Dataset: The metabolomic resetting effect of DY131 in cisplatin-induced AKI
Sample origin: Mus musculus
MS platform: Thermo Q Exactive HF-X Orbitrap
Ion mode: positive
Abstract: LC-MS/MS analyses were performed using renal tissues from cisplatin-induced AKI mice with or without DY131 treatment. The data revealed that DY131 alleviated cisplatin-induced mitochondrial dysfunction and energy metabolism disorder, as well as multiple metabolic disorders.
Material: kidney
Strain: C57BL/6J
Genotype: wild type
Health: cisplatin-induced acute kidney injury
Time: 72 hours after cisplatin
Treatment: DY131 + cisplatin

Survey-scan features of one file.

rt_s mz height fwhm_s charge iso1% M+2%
455 646.0 3.6e4 6 - - -
455 336.1 3.3e4 8 - - -
455 234.1 2.9e4 6 - - -
455 254.1 1.6e4 7 - - -
455 294.2 1.4e4 18 - - -
457 361.1 1.3e5 6 1 13 -
457 364.1 7.0e4 8 - - -
457 243.1 3.2e4 20 - - -
457 217.0 2.5e4 25 - - -
457 177.1 2.3e4 18 - - -
457 395.2 1.6e4 9 - - -
458 266.0 1.0e5 7 1 12 -
458 409.2 3.8e4 8 - - -
458 191.1 3.6e4 13 - - -
458 273.0 1.8e4 12 - - -
459 182.1 2.2e5 4 - - -
459 335.1 1.6e5 4 - - -
459 219.1 3.0e4 6 - - -
459 357.1 2.8e4 6 - - -
459 338.2 1.3e4 4 - - -
460 200.1 7.4e4 7 - - -
460 196.0 5.0e4 23 - - -
460 303.2 2.2e4 6 - - -
461 262.1 2.6e5 5 - - -
461 253.0 7.4e4 5 - - -
461 209.2 3.3e4 4 - - -
461 369.0 2.5e4 12 - - -
461 218.1 2.2e4 18 - - -
462 325.0 1.7e5 5 1 12 -
462 287.1 6.0e4 8 - - -
462 842.1 3.3e4 9 - - -
462 211.1 1.9e4 28 - - -
462 375.1 1.7e4 6 - - -
462 197.1 1.4e4 13 - - -
462 319.1 3.3e5 5 1 14 -
462 246.1 1.2e5 4 - - -
462 341.1 8.4e4 5 - - -
462 284.1 7.1e4 5 - - -
462 76.0 7.3e3 8 - - -
463 420.2 1.5e5 5 1 15 -
